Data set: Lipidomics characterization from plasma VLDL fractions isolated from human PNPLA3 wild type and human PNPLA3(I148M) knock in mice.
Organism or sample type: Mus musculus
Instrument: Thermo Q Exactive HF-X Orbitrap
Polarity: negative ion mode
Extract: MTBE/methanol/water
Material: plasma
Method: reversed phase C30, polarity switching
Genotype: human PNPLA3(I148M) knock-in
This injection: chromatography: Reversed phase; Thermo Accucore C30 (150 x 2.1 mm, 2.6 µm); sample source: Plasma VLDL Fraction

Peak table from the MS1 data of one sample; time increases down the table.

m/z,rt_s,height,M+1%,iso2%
249.0020,344,2.1e5,-,-
249.1187,344,7.4e4,-,-
572.8216,344,5.7e4,-,-
380.9311,345,5.8e4,-,-
357.0907,347,6.4e4,-,-
250.9806,348,1.5e5,-,-
224.9774,348,1.1e5,-,-
566.8921,349,5.1e4,-,-
838.9491,350,5.3e4,-,-
540.9239,350,5.1e4,-,-
608.8462,351,1.8e5,-,-
588.8352,351,7.8e4,-,-
480.9611,351,6.9e4,-,-
390.8219,351,6.6e4,-,-
230.0416,351,5.4e4,-,-
548.9477,351,5.1e4,-,-
540.8343,351,4.8e4,-,-
284.9429,352,6.2e4,-,-
584.8410,352,6.2e4,-,-
204.9566,352,5.2e4,-,-
356.9141,353,7.2e4,-,-
239.9029,353,5.2e4,-,-
503.9072,353,5.1e4,-,-
514.8939,354,7.0e4,-,-
316.0966,354,4.8e4,-,-
237.0756,355,5.4e4,-,-
544.8478,355,5.4e4,-,-
224.9748,357,1.0e5,-,-
452.9232,357,7.1e4,-,-
346.9972,357,7.0e4,-,-
230.9560,357,6.1e4,-,-
582.8829,358,6.1e4,-,-
438.8077,358,4.9e4,-,-
224.9803,359,8.9e4,-,-
248.8290,359,7.6e4,-,-
247.7951,360,6.5e4,-,-
576.8823,360,6.5e4,-,-
573.8903,360,4.9e4,-,-
371.1191,361,7.0e4,-,-
532.9312,361,6.3e4,-,-
554.9389,361,5.4e4,-,-
638.8127,362,6.1e4,-,-
357.0907,362,6.0e4,-,-
376.0679,362,5.7e4,-,-
304.9144,362,5.1e4,-,-
561.8789,363,5.8e4,-,-
243.0605,364,7.3e4,-,-
249.0023,365,1.7e5,-,-
548.9477,365,5.3e4,-,-
248.9385,366,1.8e5,-,-
224.9783,366,1.1e5,-,-
668.8415,366,6.2e4,-,-
253.1451,367,5.5e4,-,-
390.8220,368,7.4e4,-,-
239.9030,368,6.2e4,-,-
316.0962,368,6.0e4,-,-
514.8942,368,5.5e4,-,-
460.8918,369,7.1e4,-,-
472.9112,369,5.9e4,-,-
576.8828,370,5.7e4,-,-
204.9564,370,4.7e4,-,-
212.9648,371,7.9e4,-,-
470.9129,371,5.4e4,-,-
272.0509,372,8.1e4,-,-
201.0989,372,6.0e4,-,-
301.5253,372,5.8e4,-,-
250.1603,373,8.1e4,-,-
248.8264,375,7.5e4,-,-
600.9197,375,5.9e4,-,-
471.9434,375,4.8e4,-,-
238.0081,376,1.5e5,-,-
304.9145,381,5.7e4,-,-
636.8784,381,4.9e4,-,-
573.8915,381,4.8e4,-,-
285.9092,382,8.9e4,-,-
230.0415,383,5.9e4,-,-
284.9430,383,5.9e4,-,-
572.8216,383,5.6e4,-,-
224.9752,386,1.2e5,-,-
380.9311,386,5.7e4,-,-
584.8408,386,6.3e4,-,-
548.8828,387,7.3e4,-,-
794.9514,387,6.2e4,-,-
490.8587,389,9.1e4,-,-
534.8665,390,7.2e4,-,-
250.9806,390,6.5e4,-,-
600.9199,390,5.3e4,-,-
585.9099,391,1.2e5,-,-
248.8303,391,9.1e4,-,-
548.9484,391,9.0e4,-,-
532.9316,391,7.5e4,-,-
574.8184,391,7.4e4,-,-
590.8322,391,6.4e4,-,-
619.8713,391,6.1e4,-,-
652.8289,392,1.9e5,-,-
588.8356,392,1.0e5,-,-
346.8600,392,8.8e4,-,-
249.2197,392,7.2e4,-,-
688.9575,392,5.7e4,-,-
316.9615,392,5.4e4,-,-
505.9035,392,5.4e4,-,-
484.9551,393,1.4e5,-,-
844.9484,393,1.0e5,-,-
346.9972,393,8.9e4,-,-
262.0753,393,6.5e4,-,-
249.1188,394,1.1e5,-,-
670.8380,394,7.3e4,-,-
301.5250,394,6.0e4,-,-
225.8972,394,1.0e5,-,-
212.9107,394,9.4e4,-,-
460.8921,394,7.2e4,-,-
838.9487,395,7.1e4,-,-
550.9454,396,1.6e5,-,-
598.9226,396,8.5e4,-,-
242.1765,396,7.4e4,-,-
245.9891,396,6.0e4,-,-
354.3021,398,1.5e5,-,-
623.8649,398,7.5e4,-,-
642.8075,399,1.4e5,-,-
564.8956,399,8.6e4,-,-
572.8218,399,8.3e4,-,-
600.9192,399,7.3e4,-,-
470.9133,399,6.6e4,-,-
230.0415,399,6.4e4,-,-
494.8726,399,6.1e4,-,-
503.9063,399,5.9e4,-,-
253.1446,399,5.1e4,-,-
638.8132,400,1.2e5,-,-
456.8982,400,1.0e5,-,-
644.8045,400,9.0e4,-,-
248.8292,400,8.8e4,-,-
688.7872,400,6.7e4,-,-
249.0102,401,9.5e4,-,-
372.1140,401,7.8e4,-,-
522.9102,402,9.1e4,-,-
506.8724,402,8.8e4,-,-
612.8386,402,5.7e4,-,-
316.9613,402,5.1e4,-,-
538.8613,403,2.0e5,-,-
538.9267,403,1.8e5,-,-
542.8534,403,1.1e5,-,-
626.8557,403,9.5e4,-,-
201.0988,403,8.0e4,-,-
247.7947,403,7.4e4,-,-
534.8670,403,7.3e4,-,-
231.0483,403,5.4e4,-,-
554.8742,404,2.0e5,-,-
248.9371,404,1.8e5,-,-
482.9579,404,1.6e5,-,-
224.9779,404,1.3e5,-,-
634.8809,404,1.2e5,-,-
492.8561,404,1.1e5,-,-
690.7841,404,9.6e4,-,-
568.8929,405,1.9e5,-,-
544.8476,405,8.6e4,-,-
686.7901,405,6.2e4,-,-
574.8190,406,7.5e4,-,-
607.8521,407,8.2e4,-,-
225.9081,407,5.5e4,-,-
554.9393,408,9.4e4,-,-
471.9430,408,6.6e4,-,-
222.8785,409,1.6e5,-,-
235.9193,409,8.7e4,-,-
542.8292,409,5.6e4,-,-
566.8925,410,7.4e4,-,-
236.9299,411,1.7e5,-,-
285.9089,411,1.4e5,-,-
250.9806,411,1.2e5,-,-
426.8864,411,8.0e4,-,-
496.8508,411,5.7e4,-,-
371.9019,411,5.4e4,-,-
534.9318,412,1.4e5,-,-
590.8982,412,1.2e5,-,-
666.8448,412,9.7e4,-,-
359.1081,412,8.0e4,-,-
212.9649,412,7.1e4,-,-
840.9462,412,5.7e4,-,-
472.9359,413,1.1e5,-,-
504.8771,413,9.1e4,-,-
530.9345,413,6.4e4,-,-
248.7304,414,1.4e5,-,-
249.9634,414,7.8e4,-,-
339.2009,414,5.5e4,-,-
534.8668,415,7.9e4,-,-
343.1247,415,5.6e4,-,-
349.8736,416,1.1e5,-,-
249.2133,416,1.1e5,-,-
245.9890,416,8.7e4,-,-
474.9075,416,5.1e4,-,-
393.9433,417,9.5e4,-,-
505.9038,417,7.4e4,-,-
384.9486,417,6.0e4,-,-
574.8188,417,7.0e4,-,-
372.1142,417,6.3e4,-,-
576.8826,419,1.1e5,-,-
623.8653,420,7.5e4,-,-
346.9975,421,1.2e5,-,-
452.9233,421,8.1e4,-,-
566.8929,421,6.6e4,-,-
249.9639,422,8.8e4,-,-
